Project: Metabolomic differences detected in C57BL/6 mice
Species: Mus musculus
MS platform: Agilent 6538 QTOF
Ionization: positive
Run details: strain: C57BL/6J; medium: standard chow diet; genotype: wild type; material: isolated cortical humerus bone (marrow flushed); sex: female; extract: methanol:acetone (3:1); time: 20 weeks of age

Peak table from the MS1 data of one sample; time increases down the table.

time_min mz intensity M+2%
3.23 370.951 5.4e3 -
3.23 198.125 4.7e3 -
3.23 438.937 3.6e3 -
3.23 249.151 3.1e3 -
3.23 628.389 3.1e3 -
3.23 214.003 2.6e3 -
3.23 531.288 2.5e3 -
3.23 671.608 2.4e3 -
3.23 165.135 2.0e3 -
3.23 523.915 1.8e3 -
3.23 101.114 1.6e3 -
3.23 199.125 1.5e3 -
3.25 598.391 1.1e4 -
3.25 257.108 5.0e3 -
3.25 270.975 4.8e3 -
3.25 279.090 3.0e3 -
3.25 178.080 2.8e3 -
3.25 301.140 2.8e3 -
3.25 213.998 2.7e3 -
3.25 128.104 2.7e3 -
3.25 534.331 2.4e3 -
3.25 353.217 2.3e3 -
3.25 160.132 2.0e3 -
3.25 389.243 1.7e3 -
3.25 489.890 1.7e3 -
3.25 406.951 1.5e3 -
3.27 362.924 8.0e3 -
3.27 428.364 4.4e3 -
3.27 352.897 3.3e3 -
3.27 295.033 2.9e3 -
3.27 515.882 2.7e3 -
3.27 379.913 2.4e3 -
3.27 272.178 2.0e3 -
3.27 296.181 1.9e3 -
3.27 360.919 1.5e3 -
3.29 226.152 1.1e4 -
3.29 606.389 6.7e3 -
3.29 581.321 6.1e3 -
3.29 584.873 5.9e3 -
3.29 620.905 4.5e3 -
